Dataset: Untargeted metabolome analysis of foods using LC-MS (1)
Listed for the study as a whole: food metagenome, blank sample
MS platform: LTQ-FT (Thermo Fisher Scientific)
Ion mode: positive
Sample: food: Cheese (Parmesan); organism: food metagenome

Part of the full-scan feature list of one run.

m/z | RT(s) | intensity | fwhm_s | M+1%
379.710 | 1945 | 1.6e5 | 16 | 34
628.297 | 1945 | 6.2e4 | 12 | -
295.128 | 1945 | 5.8e4 | 28 | -
613.800 | 1945 | 5.2e4 | 39 | -
651.180 | 1945 | 3.1e4 | 20 | -
962.239 | 1945 | 3.0e4 | 106 | -
483.072 | 1945 | 2.6e4 | 48 | -
482.099 | 1945 | 1.8e4 | 20 | -
673.215 | 1949 | 3.0e4 | 48 | -
575.279 | 1949 | 2.9e4 | 102 | -
979.462 | 1953 | 1.7e5 | 24 | 101
267.133 | 1953 | 1.3e5 | 20 | -
653.310 | 1953 | 5.0e4 | 24 | 88
493.229 | 1953 | 3.7e4 | 24 | -
296.168 | 1953 | 2.8e4 | 24 | -
483.224 | 1957 | 5.7e4 | 28 | 62
965.451 | 1957 | 3.2e4 | 24 | -
237.123 | 1962 | 1.1e5 | 24 | -
376.170 | 1962 | 4.9e4 | 16 | -
441.212 | 1962 | 2.2e4 | 20 | -
442.733 | 1966 | 1.8e5 | 24 | 43
295.492 | 1966 | 1.3e5 | 16 | -
332.217 | 1970 | 2.8e5 | 43 | 16
516.197 | 1970 | 5.4e4 | 24 | -
665.258 | 1974 | 1.5e5 | 19 | 34
229.118 | 1974 | 8.6e4 | 19 | -
270.145 | 1974 | 4.3e4 | 19 | -
775.392 | 1974 | 2.9e4 | 15 | -
343.196 | 1974 | 2.8e4 | 28 | -
354.165 | 1974 | 1.6e4 | 15 | -
391.284 | 1977 | 2.1e4 | 31 | -
304.129 | 1981 | 6.5e5 | 21 | 15
489.254 | 1981 | 2.5e5 | 18 | 26
1043.979 | 1981 | 1.5e5 | 21 | 97
482.247 | 1981 | 1.2e5 | 14 | -
884.459 | 1981 | 8.8e4 | 15 | 60
554.226 | 1981 | 6.8e4 | 15 | -
605.550 | 1981 | 4.5e4 | 29 | -
388.217 | 1981 | 2.0e4 | 19 | -
231.170 | 1985 | 3.6e5 | 25 | 10
963.487 | 1985 | 1.5e5 | 14 | -
295.128 | 1985 | 1.2e5 | 29 | -
341.181 | 1985 | 1.0e5 | 25 | -
361.225 | 1985 | 3.7e4 | 26 | -
521.280 | 1988 | 3.6e5 | 17 | 25
435.259 | 1988 | 1.7e5 | 21 | -
788.379 | 1988 | 5.9e4 | 18 | -
481.133 | 1988 | 5.8e4 | 17 | -
959.668 | 1988 | 5.8e4 | 29 | -
847.056 | 1988 | 5.0e4 | 18 | -
595.374 | 1988 | 4.9e4 | 29 | -
856.312 | 1988 | 4.6e4 | 21 | -
320.160 | 1988 | 4.6e4 | 29 | -
1124.100 | 1988 | 4.3e4 | 29 | -
839.170 | 1988 | 3.5e4 | 37 | -
188.070 | 1991 | 3.0e5 | 25 | -
246.123 | 1991 | 2.3e5 | 22 | -
979.462 | 1991 | 1.6e5 | 29 | 108
465.232 | 1991 | 1.3e5 | 25 | 23
521.228 | 1991 | 1.0e5 | 14 | -
667.196 | 1991 | 6.9e4 | 18 | -
614.735 | 1991 | 6.8e4 | 45 | -
517.716 | 1991 | 6.4e4 | 33 | -
519.209 | 1991 | 6.1e4 | 29 | -
561.195 | 1991 | 5.7e4 | 26 | -
747.089 | 1991 | 5.4e4 | 33 | -
560.320 | 1991 | 5.2e4 | 22 | -
605.744 | 1991 | 4.4e4 | 29 | -
677.020 | 1991 | 4.3e4 | 37 | -
563.831 | 1991 | 3.1e4 | 42 | -
465.179 | 1995 | 3.5e5 | 26 | 24
562.950 | 1995 | 6.7e4 | 33 | -
612.648 | 1995 | 6.5e4 | 33 | -
780.491 | 1995 | 5.0e4 | 26 | -
536.216 | 1999 | 3.1e5 | 20 | 27
497.202 | 1999 | 3.0e5 | 20 | 28
549.809 | 1999 | 9.6e4 | 29 | -
366.201 | 1999 | 6.2e4 | 16 | -
366.875 | 1999 | 5.5e4 | 34 | 54
495.242 | 1999 | 5.5e4 | 39 | -
407.172 | 1999 | 3.0e4 | 22 | -
295.165 | 2003 | 6.4e5 | 24 | 15
378.705 | 2003 | 5.5e5 | 16 | 42
523.238 | 2003 | 1.2e5 | 23 | -
445.276 | 2003 | 8.1e4 | 17 | -
451.217 | 2007 | 1.2e5 | 21 | -
440.249 | 2007 | 4.6e4 | 35 | -
322.176 | 2011 | 2.4e5 | 21 | 17
483.224 | 2011 | 2.2e5 | 13 | 44
1043.982 | 2011 | 1.3e5 | 16 | 124
528.276 | 2011 | 8.0e4 | 17 | -
474.255 | 2011 | 6.8e4 | 21 | 27
1080.002 | 2011 | 6.3e4 | 16 | -
883.873 | 2011 | 5.4e4 | 21 | 78
927.892 | 2011 | 4.6e4 | 17 | -
526.264 | 2011 | 4.5e4 | 21 | -
516.196 | 2011 | 3.8e4 | 16 | -
316.186 | 2011 | 2.8e4 | 25 | -
696.324 | 2016 | 7.2e4 | 12 | 85
720.340 | 2016 | 3.7e4 | 16 | -
430.171 | 2016 | 3.5e4 | 16 | -
247.128 | 2016 | 3.5e4 | 58 | -
324.207 | 2016 | 2.7e4 | 170 | -
332.217 | 2019 | 3.0e5 | 20 | 14
343.196 | 2019 | 1.1e5 | 16 | 59
514.290 | 2019 | 9.2e4 | 11 | -
488.248 | 2019 | 2.1e4 | 32 | -
312.107 | 2023 | 5.1e4 | 20 | -
360.228 | 2027 | 3.0e5 | 36 | 17
474.199 | 2027 | 3.5e4 | 27 | -
248.113 | 2027 | 2.6e4 | 20 | -
452.238 | 2031 | 1.3e5 | 20 | 23
438.270 | 2031 | 1.3e5 | 16 | -
463.230 | 2031 | 7.6e4 | 16 | -
496.086 | 2031 | 5.9e4 | 16 | -
495.886 | 2031 | 4.8e4 | 16 | -
619.858 | 2031 | 4.7e4 | 16 | -
361.210 | 2031 | 4.1e4 | 24 | -
366.875 | 2035 | 3.4e5 | 16 | 53
700.348 | 2035 | 2.4e5 | 16 | 38
549.809 | 2035 | 2.0e5 | 16 | -
341.181 | 2035 | 1.8e5 | 24 | 18
856.317 | 2035 | 5.4e4 | 27 | -
613.792 | 2035 | 3.3e4 | 20 | -
300.192 | 2035 | 3.3e4 | 24 | -
439.218 | 2035 | 2.6e4 | 16 | -
959.687 | 2035 | 1.8e4 | 39 | -
584.376 | 2039 | 4.4e5 | 20 | 32
292.691 | 2039 | 2.7e5 | 16 | 28
780.495 | 2039 | 1.0e5 | 20 | -
390.752 | 2039 | 7.3e4 | 20 | -
720.673 | 2039 | 3.2e4 | 24 | -
291.154 | 2039 | 2.3e4 | 40 | -
553.288 | 2039 | 2.0e4 | 24 | -
901.411 | 2043 | 4.3e5 | 24 | 98
474.255 | 2043 | 2.2e5 | 16 | -
319.149 | 2043 | 1.0e5 | 28 | -
787.381 | 2043 | 7.4e4 | 12 | -
475.233 | 2043 | 7.0e4 | 20 | -
333.186 | 2043 | 6.9e4 | 20 | 71
302.116 | 2043 | 3.9e4 | 24 | -
909.927 | 2043 | 3.6e4 | 16 | -
678.359 | 2043 | 2.8e4 | 20 | -
261.090 | 2047 | 1.7e5 | 27 | 12
1033.952 | 2047 | 1.1e5 | 27 | 100
674.350 | 2047 | 9.4e4 | 12 | -
521.173 | 2047 | 4.0e4 | 20 | -
592.209 | 2047 | 3.9e4 | 16 | -
553.196 | 2047 | 3.9e4 | 16 | -
690.309 | 2047 | 3.3e4 | 47 | -
536.217 | 2047 | 2.5e4 | 16 | -
332.127 | 2051 | 1.3e5 | 23 | 14
293.113 | 2051 | 1.1e5 | 20 | -
927.395 | 2051 | 5.8e4 | 20 | 79
689.971 | 2051 | 5.6e4 | 31 | -
351.121 | 2051 | 4.1e4 | 24 | -
392.184 | 2051 | 3.7e4 | 38 | -
652.317 | 2051 | 2.3e4 | 24 | -
298.110 | 2051 | 2.3e4 | 34 | -
349.153 | 2051 | 2.1e4 | 23 | -
295.165 | 2055 | 1.2e5 | 24 | 19
883.875 | 2055 | 9.2e4 | 12 | 74
620.299 | 2055 | 4.4e4 | 27 | -
691.336 | 2055 | 3.7e4 | 27 | -
619.380 | 2059 | 4.9e5 | 16 | 35
310.194 | 2059 | 2.7e5 | 16 | 30
594.323 | 2059 | 1.7e5 | 16 | -
579.930 | 2059 | 1.4e5 | 19 | -
236.128 | 2059 | 1.3e5 | 43 | -
275.671 | 2059 | 9.4e4 | 16 | -
579.729 | 2059 | 8.0e4 | 19 | -
490.271 | 2059 | 7.4e4 | 16 | -
327.182 | 2059 | 7.0e4 | 16 | 49
724.909 | 2059 | 6.3e4 | 16 | -
439.218 | 2059 | 6.1e4 | 15 | -
483.442 | 2059 | 5.8e4 | 19 | -
719.417 | 2063 | 1.6e5 | 15 | -
580.130 | 2063 | 1.3e5 | 15 | -
419.250 | 2063 | 1.2e5 | 15 | -
580.332 | 2063 | 8.6e4 | 19 | -
724.659 | 2063 | 7.4e4 | 19 | 44
483.610 | 2063 | 5.1e4 | 16 | -
286.176 | 2063 | 4.2e4 | 31 | -
580.530 | 2063 | 3.6e4 | 19 | -
489.269 | 2063 | 1.9e4 | 15 | -
622.344 | 2067 | 9.5e4 | 19 | -
678.352 | 2067 | 6.8e4 | 15 | -
624.359 | 2067 | 5.4e4 | 15 | -
642.381 | 2067 | 3.6e4 | 19 | -
615.787 | 2067 | 1.8e4 | 39 | -
613.693 | 2067 | 1.6e4 | 54 | -
474.197 | 2070 | 7.8e4 | 23 | -
627.372 | 2070 | 5.5e4 | 19 | -
529.301 | 2070 | 3.6e4 | 15 | -
345.156 | 2070 | 2.5e4 | 19 | -
265.154 | 2074 | 5.0e5 | 23 | 15
901.411 | 2074 | 4.1e5 | 19 | 98
756.405 | 2074 | 3.7e5 | 15 | 47
295.128 | 2074 | 3.7e5 | 19 | 13
333.186 | 2074 | 3.6e5 | 15 | 60
499.276 | 2074 | 3.3e5 | 15 | 43
574.824 | 2074 | 2.4e5 | 19 | 55
475.239 | 2074 | 2.3e5 | 19 | 27
266.481 | 2074 | 1.5e5 | 19 | 43
383.228 | 2074 | 1.3e5 | 19 | -
383.552 | 2074 | 1.2e5 | 19 | 68
527.285 | 2074 | 9.1e4 | 23 | -
755.867 | 2074 | 6.7e4 | 27 | -
519.209 | 2074 | 3.7e4 | 46 | -
967.428 | 2074 | 3.7e4 | 19 | -
581.279 | 2074 | 3.2e4 | 16 | -
459.060 | 2074 | 3.0e4 | 23 | -
280.084 | 2074 | 2.7e4 | 19 | -
559.453 | 2074 | 1.6e4 | 23 | -
254.149 | 2077 | 2.9e5 | 23 | 11
252.806 | 2077 | 2.2e5 | 19 | 40
443.217 | 2077 | 1.1e5 | 35 | 50
328.223 | 2077 | 5.9e4 | 39 | -
843.089 | 2077 | 5.1e4 | 43 | -
1120.596 | 2077 | 3.1e4 | 43 | -
571.139 | 2077 | 2.8e4 | 27 | -
430.105 | 2077 | 2.8e4 | 23 | -
1124.100 | 2077 | 2.8e4 | 43 | -
761.865 | 2081 | 2.6e5 | 55 | 81
669.782 | 2081 | 1.7e5 | 17 | -
669.983 | 2081 | 1.5e5 | 13 | -
523.275 | 2081 | 1.4e5 | 20 | 27
558.488 | 2081 | 1.3e5 | 13 | -
558.320 | 2081 | 1.2e5 | 13 | 76
670.182 | 2081 | 1.2e5 | 17 | -
1034.456 | 2081 | 1.1e5 | 24 | 64
836.979 | 2081 | 6.0e4 | 13 | -
590.354 | 2081 | 5.1e4 | 20 | -
689.636 | 2081 | 4.9e4 | 21 | -
837.233 | 2081 | 4.1e4 | 17 | -
360.225 | 2086 | 2.7e5 | 16 | -
247.129 | 2086 | 8.7e4 | 24 | -
670.382 | 2086 | 5.6e4 | 17 | -
392.197 | 2086 | 3.2e4 | 20 | -
394.710 | 2090 | 4.1e5 | 16 | 38
788.413 | 2090 | 3.3e5 | 16 | 38
573.315 | 2090 | 1.0e5 | 21 | -
688.200 | 2090 | 8.5e4 | 32 | -
832.908 | 2090 | 7.2e4 | 16 | -
832.743 | 2090 | 6.6e4 | 16 | 137
384.723 | 2090 | 6.1e4 | 28 | -
287.160 | 2090 | 4.5e4 | 16 | -
768.441 | 2090 | 3.5e4 | 16 | -
802.565 | 2094 | 9.6e4 | 32 | 78
534.101 | 2094 | 9.1e4 | 16 | -
351.122 | 2094 | 8.6e4 | 24 | -
432.234 | 2094 | 8.4e4 | 16 | -
688.345 | 2094 | 8.3e4 | 24 | -
687.914 | 2094 | 7.4e4 | 24 | -
802.398 | 2094 | 6.9e4 | 28 | 171
334.175 | 2094 | 6.7e4 | 21 | -
627.155 | 2094 | 6.5e4 | 20 | -
688.628 | 2094 | 3.9e4 | 24 | -
602.311 | 2094 | 3.8e4 | 16 | -
522.962 | 2094 | 3.4e4 | 12 | -
284.112 | 2094 | 3.0e4 | 21 | -
936.921 | 2094 | 2.5e4 | 36 | -
635.161 | 2094 | 2.2e4 | 16 | -
425.274 | 2094 | 2.1e4 | 12 | -
963.078 | 2094 | 1.7e4 | 28 | -
647.563 | 2098 | 1.7e5 | 19 | -
647.761 | 2098 | 1.1e5 | 12 | -
688.058 | 2098 | 9.5e4 | 32 | -
539.637 | 2098 | 7.9e4 | 15 | 61
667.374 | 2098 | 7.5e4 | 16 | -
367.195 | 2098 | 7.1e4 | 28 | -
647.163 | 2098 | 6.7e4 | 12 | -
809.202 | 2098 | 6.4e4 | 15 | -
808.959 | 2098 | 6.1e4 | 15 | -
534.303 | 2098 | 5.7e4 | 16 | -
667.124 | 2098 | 5.7e4 | 19 | -
647.966 | 2098 | 5.6e4 | 15 | -
688.485 | 2098 | 5.4e4 | 32 | -
810.062 | 2098 | 4.8e4 | 32 | 170
539.470 | 2098 | 4.6e4 | 15 | 104
588.233 | 2098 | 3.4e4 | 12 | -
688.773 | 2098 | 2.4e4 | 46 | -
540.138 | 2098 | 2.0e4 | 15 | -
323.171 | 2102 | 7.6e5 | 19 | 17
755.864 | 2102 | 1.3e5 | 19 | 58
539.804 | 2102 | 8.4e4 | 15 | -
810.234 | 2102 | 6.9e4 | 32 | 94
261.144 | 2102 | 6.1e4 | 28 | -
692.598 | 2102 | 4.3e4 | 15 | -
687.773 | 2102 | 3.3e4 | 45 | -
856.320 | 2102 | 2.4e4 | 15 | -
272.077 | 2102 | 1.6e4 | 15 | -
343.139 | 2106 | 9.5e4 | 20 | -
549.809 | 2106 | 9.0e4 | 15 | -
481.230 | 2106 | 7.0e4 | 20 | -
692.400 | 2106 | 5.7e4 | 15 | -
510.753 | 2106 | 3.9e4 | 19 | -
692.798 | 2106 | 3.9e4 | 15 | -
577.335 | 2106 | 3.2e4 | 15 | -
359.171 | 2106 | 3.1e4 | 23 | -
518.258 | 2109 | 1.3e5 | 16 | 52
360.718 | 2109 | 1.2e5 | 16 | -
421.247 | 2109 | 3.4e4 | 16 | -
555.266 | 2109 | 2.8e4 | 16 | -
295.128 | 2113 | 7.7e5 | 24 | 14
906.458 | 2113 | 1.2e5 | 16 | 46
883.883 | 2113 | 8.9e4 | 28 | 76
639.334 | 2113 | 8.2e4 | 16 | -
585.323 | 2113 | 5.4e4 | 16 | 32
517.242 | 2113 | 5.1e4 | 12 | -
278.113 | 2113 | 4.2e4 | 25 | -
618.791 | 2113 | 3.4e4 | 20 | -
427.218 | 2113 | 3.4e4 | 16 | -
453.733 | 2118 | 2.8e5 | 20 | 44
628.330 | 2118 | 6.1e4 | 21 | -
571.928 | 2118 | 2.2e4 | 27 | -
245.186 | 2122 | 3.8e5 | 26 | 13
682.144 | 2122 | 6.6e4 | 18 | -
507.316 | 2122 | 5.1e4 | 17 | -
603.297 | 2122 | 4.6e4 | 17 | -
237.123 | 2122 | 2.9e4 | 17 | -
997.518 | 2122 | 2.2e4 | 55 | -
436.253 | 2126 | 3.1e5 | 22 | 44
366.202 | 2126 | 3.0e5 | 27 | 21
433.730 | 2126 | 1.8e5 | 35 | 54
604.344 | 2126 | 1.2e5 | 13 | -
871.500 | 2126 | 1.1e5 | 17 | -
418.217 | 2126 | 4.1e4 | 22 | -
615.789 | 2126 | 2.0e4 | 39 | -
779.941 | 2130 | 9.0e5 | 18 | -
520.130 | 2130 | 7.2e5 | 18 | 62
624.556 | 2130 | 6.4e5 | 18 | -
520.297 | 2130 | 6.4e5 | 18 | -
257.144 | 2130 | 6.0e5 | 18 | 24
513.282 | 2130 | 5.6e5 | 18 | 34
779.440 | 2130 | 5.5e5 | 18 | 66
519.963 | 2130 | 3.9e5 | 18 | -
1039.254 | 2130 | 3.4e5 | 18 | -
1039.585 | 2130 | 2.9e5 | 14 | -
520.631 | 2130 | 2.8e5 | 18 | -
1039.923 | 2130 | 2.1e5 | 14 | -
375.166 | 2130 | 1.9e5 | 23 | 19
318.202 | 2130 | 3.8e4 | 39 | -
373.731 | 2135 | 1.6e5 | 18 | -
460.549 | 2135 | 1.6e5 | 18 | -
554.793 | 2135 | 8.1e4 | 18 | -
750.203 | 2135 | 5.6e4 | 62 | -
962.238 | 2135 | 5.5e4 | 27 | -
964.824 | 2135 | 5.4e4 | 51 | -
562.070 | 2135 | 4.9e4 | 31 | -
748.640 | 2135 | 4.6e4 | 83 | -
517.715 | 2135 | 4.5e4 | 82 | -
959.672 | 2135 | 4.3e4 | 66 | -
797.383 | 2135 | 4.0e4 | 39 | -
520.710 | 2135 | 1.7e4 | 39 | -
295.165 | 2140 | 8.3e5 | 22 | 16
536.804 | 2140 | 8.0e5 | 18 | -
804.703 | 2140 | 7.9e5 | 18 | 65
960.540 | 2140 | 5.8e5 | 22 | 53
537.473 | 2140 | 5.3e5 | 18 | -
720.390 | 2140 | 4.8e5 | 27 | 41
1072.602 | 2140 | 2.6e5 | 18 | 165
460.405 | 2140 | 1.1e5 | 18 | -
736.361 | 2140 | 8.8e4 | 27 | 34
557.295 | 2140 | 8.5e4 | 22 | -
622.343 | 2140 | 8.0e4 | 31 | -
519.209 | 2140 | 4.4e4 | 48 | -
920.655 | 2140 | 4.1e4 | 39 | -
746.860 | 2140 | 4.0e4 | 44 | 66
518.461 | 2140 | 2.8e4 | 48 | -
349.707 | 2145 | 6.1e5 | 31 | 27
812.452 | 2145 | 2.4e5 | 22 | 46
694.985 | 2145 | 8.5e4 | 18 | -
695.183 | 2145 | 8.4e4 | 18 | -
675.751 | 2145 | 3.0e4 | 44 | -
674.487 | 2145 | 2.0e4 | 26 | -
755.809 | 2149 | 1.8e5 | 17 | -
523.276 | 2149 | 1.5e5 | 26 | 25
261.144 | 2149 | 7.2e4 | 26 | -
697.402 | 2153 | 8.5e5 | 21 | -
376.201 | 2153 | 6.2e5 | 17 | 65
438.744 | 2153 | 4.5e5 | 21 | 45
876.481 | 2153 | 3.4e5 | 17 | 56
690.344 | 2153 | 2.3e5 | 17 | -
565.294 | 2153 | 2.0e5 | 17 | -
475.752 | 2153 | 1.6e5 | 17 | 45
580.298 | 2153 | 4.6e4 | 24 | -
516.234 | 2157 | 2.3e5 | 24 | 28
457.198 | 2157 | 1.9e5 | 21 | 47
684.872 | 2157 | 1.6e5 | 17 | 73
456.917 | 2157 | 1.4e5 | 17 | 75
246.170 | 2157 | 1.1e5 | 29 | -
914.390 | 2157 | 1.1e5 | 17 | -
507.197 | 2157 | 9.3e4 | 17 | -
747.086 | 2157 | 3.0e4 | 39 | -
328.223 | 2157 | 2.8e4 | 29 | -
525.269 | 2161 | 2.5e5 | 57 | 30
607.344 | 2161 | 1.4e5 | 24 | 30
329.149 | 2161 | 7.2e4 | 33 | -
713.379 | 2161 | 6.2e4 | 24 | -
